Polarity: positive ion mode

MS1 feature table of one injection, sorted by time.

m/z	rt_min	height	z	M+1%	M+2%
140.962	12.14	1.0e1	-	-	-
522.357	12.15	4.1e1	1	52	-
111.522	12.16	3.3e1	-	-	-
107.075	12.16	7.1e0	-	-	-
158.966	12.17	3.5e1	-	-	-
484.382	12.17	2.2e1	-	-	-
352.301	12.17	1.2e1	-	-	-
112.965	12.17	9.1e0	-	-	-
440.365	12.18	2.9e1	-	-	-
468.405	12.18	1.2e1	-	-	-
100.014	12.18	1.2e1	-	-	-
114.020	12.18	4.1e0	-	-	-
130.010	12.19	3.1e0	-	-	-
117.959	12.19	1.4e1	-	-	-
313.237	12.19	1.3e1	-	-	-
380.339	12.20	4.2e1	-	-	-
371.276	12.20	1.8e1	-	-	-
137.959	12.20	6.3e0	-	-	-
114.975	12.20	4.1e0	-	-	-
164.003	12.20	3.0e0	-	-	-
110.524	12.21	6.8e0	-	-	-
113.518	12.21	4.1e0	-	-	-
101.512	12.22	5.1e0	-	-	-
113.019	12.23	2.1e1	-	-	-
142.993	12.23	1.2e1	-	-	-
402.301	12.23	1.0e1	-	-	-
178.991	12.23	7.1e0	-	-	-
488.377	12.23	4.3e0	-	-	-
112.521	12.24	2.1e1	-	-	-
165.996	12.24	1.1e1	-	-	-
433.237	12.24	6.1e0	-	-	-
109.967	12.25	4.1e0	-	-	-
102.136	12.27	5.1e0	-	-	-
110.021	12.29	3.3e1	-	-	-
143.966	12.30	2.9e1	-	-	-
101.014	12.30	6.1e0	-	-	-
108.024	12.31	7.1e0	-	-	-
112.960	12.31	6.1e0	-	-	-
100.014	12.32	1.1e1	-	-	-
114.969	12.32	4.1e0	-	-	-
140.959	12.34	1.2e1	-	-	-
341.353	12.35	5.6e0	-	-	-
113.516	12.35	4.1e0	-	-	-
243.891	12.36	1.5e1	-	-	-
100.960	12.36	7.1e0	-	-	-
146.985	12.36	5.1e0	-	-	-
512.408	12.37	1.0e1	-	-	-
242.896	12.37	5.1e0	-	-	-
100.018	12.39	1.3e1	-	-	-
142.993	12.39	1.2e1	-	-	-
101.969	12.39	5.1e0	-	-	-
149.030	12.40	1.3e1	-	-	-
394.352	12.40	6.1e0	-	-	-
184.990	12.41	3.8e1	-	-	-
143.962	12.41	3.6e1	-	-	-
145.961	12.41	1.8e1	-	-	-
305.263	12.41	6.1e0	-	-	-
101.073	12.41	1.8e1	-	-	-
158.966	12.42	3.0e1	-	-	-
149.993	12.42	4.1e0	-	-	-
480.316	12.43	6.7e0	-	-	-
171.144	12.43	5.1e0	-	-	-
115.965	12.44	2.3e1	-	-	-
140.999	12.44	2.1e1	-	-	-
340.362	12.45	2.8e1	-	-	-
125.971	12.45	1.6e1	-	-	-
556.427	12.45	8.1e0	-	-	-
143.967	12.46	3.7e1	-	-	-
178.995	12.46	8.1e0	-	-	-
101.965	12.46	5.1e0	-	-	-
149.026	12.47	2.7e1	-	-	-
130.969	12.47	7.1e0	-	-	-
163.998	12.47	7.0e0	-	-	-
341.365	12.48	9.1e0	-	-	-
102.133	12.48	6.1e0	-	-	-
126.969	12.48	5.1e0	-	-	-
223.992	12.49	1.7e1	-	-	-
143.961	12.50	3.4e1	-	-	-
340.368	12.50	2.8e1	-	-	-
112.518	12.50	1.6e1	-	-	-
242.876	12.50	4.1e0	-	-	-
137.968	12.51	1.2e1	-	-	-
101.507	12.51	9.1e0	-	-	-
102.508	12.51	5.1e0	-	-	-
154.970	12.51	1.9e1	-	-	-
100.963	12.51	8.1e0	-	-	-
102.038	12.51	4.3e0	-	-	-
117.965	12.52	1.3e1	-	-	-
114.018	12.52	5.2e0	-	-	-
241.891	12.53	2.8e1	-	-	-
108.024	12.53	4.1e0	-	-	-
115.969	12.55	2.8e1	-	-	-
102.095	12.55	1.3e1	-	-	-
101.512	12.55	1.0e1	-	-	-
182.966	12.57	2.6e1	-	-	-
158.009	12.57	9.1e0	-	-	-
103.965	12.57	5.4e0	-	-	-
149.030	12.57	2.1e1	-	-	-
100.015	12.57	1.9e1	-	-	-
101.074	12.57	1.5e1	-	-	-
113.967	12.58	3.4e1	-	-	-
165.990	12.58	1.4e1	-	-	-
301.147	12.59	1.5e1	-	-	-
167.984	12.59	4.1e0	-	-	-
130.974	12.60	1.2e1	-	-	-
295.897	12.60	6.1e0	-	-	-
158.968	12.61	2.6e1	-	-	-
111.928	12.61	3.1e0	-	-	-
184.991	12.62	3.8e1	-	-	-
301.153	12.62	9.1e0	-	-	-
101.509	12.62	7.4e0	-	-	-
165.994	12.63	1.6e1	-	-	-
111.521	12.64	3.6e1	-	-	-
241.892	12.64	2.0e1	-	-	-
178.995	12.64	1.3e1	-	-	-
130.967	12.65	1.1e1	-	-	-
110.981	12.65	4.5e0	-	-	-
468.401	12.67	1.2e1	-	-	-
509.272	12.68	7.1e0	-	-	-
101.969	12.68	5.1e0	-	-	-
243.895	12.68	1.9e1	-	-	-
340.358	12.69	4.3e1	-	-	-
223.988	12.69	1.4e1	-	-	-
290.912	12.69	4.1e0	-	-	-
102.088	12.71	8.1e0	-	-	-
102.510	12.71	5.1e0	-	-	-
117.979	12.72	5.6e0	-	-	-
102.135	12.73	6.1e0	-	-	-
163.982	12.73	5.1e0	-	-	-
337.276	12.73	4.1e1	-	-	-
182.972	12.73	3.8e1	-	-	-
256.919	12.73	6.1e0	-	-	-
245.883	12.74	8.1e0	-	-	-
183.969	12.74	7.1e0	-	-	-
109.521	12.74	4.1e0	-	-	-
101.075	12.75	1.7e1	-	-	-
128.954	12.75	1.4e1	-	-	-
126.958	12.75	3.4e0	-	-	-
102.512	12.76	5.1e0	-	-	-
496.425	12.76	4.1e0	-	-	-
340.366	12.77	4.1e1	-	-	-
468.382	12.77	1.3e1	-	-	-
117.967	12.78	1.4e1	-	-	-
100.965	12.78	7.1e0	-	-	-
124.958	12.78	5.1e0	-	-	-
241.894	12.79	1.9e1	-	-	-
137.966	12.79	1.6e1	-	-	-
509.298	12.79	1.3e1	-	-	-
183.969	12.79	7.1e0	-	-	-
154.973	12.80	1.4e1	-	-	-
137.969	12.80	1.3e1	-	-	-
111.943	12.81	3.0e0	-	-	-
141.001	12.82	3.3e1	-	-	-
293.888	12.82	7.1e0	-	-	-
107.080	12.82	4.1e0	-	-	-
112.519	12.83	2.6e1	-	-	-
111.806	12.83	3.0e0	-	-	-
129.043	12.83	3.0e0	-	-	-
111.972	12.84	1.0e1	-	-	-
114.965	12.84	5.1e0	-	-	-
241.889	12.84	2.0e1	-	-	-
128.958	12.84	1.4e1	-	-	-
117.960	12.85	1.2e1	-	-	-
256.923	12.85	1.2e1	-	-	-
102.512	12.86	4.1e0	-	-	-
385.300	12.87	1.6e1	-	-	-
114.017	12.87	8.1e0	-	-	-
145.960	12.88	2.4e1	-	-	-
424.381	12.89	1.0e1	-	-	-
144.981	12.90	1.1e1	-	-	-
102.093	12.90	1.0e1	-	-	-
429.314	12.90	1.9e1	-	-	-
394.361	12.90	7.6e0	-	-	-
102.034	12.90	6.1e0	-	-	-
158.966	12.92	2.4e1	-	-	-
424.357	12.92	9.8e0	-	-	-
102.040	12.92	5.1e0	-	-	-
364.330	12.93	6.1e0	-	-	-
143.964	12.94	4.2e1	-	-	-
340.365	12.94	3.2e1	-	-	-
165.988	12.94	2.0e1	-	-	-
144.992	12.94	9.1e0	-	-	-
165.992	12.95	2.0e1	-	-	-
108.966	12.95	5.1e0	-	-	-
223.994	12.96	1.3e1	-	-	-
113.018	12.97	3.8e1	-	-	-
110.020	12.97	3.1e1	-	-	-
140.954	12.97	9.1e0	-	-	-
102.132	12.97	8.3e0	-	-	-
183.971	12.97	6.1e0	-	-	-
112.522	12.98	2.0e1	-	-	-
137.968	12.98	1.1e1	-	-	-
186.989	12.99	2.4e1	-	-	-
142.993	13.00	1.3e1	-	-	-
101.014	13.00	1.2e1	-	-	-
247.884	13.00	4.1e0	-	-	-
101.074	13.01	1.6e1	-	-	-
125.985	13.01	4.1e0	-	-	-
111.523	13.01	4.2e1	-	-	-
154.970	13.01	1.4e1	-	-	-
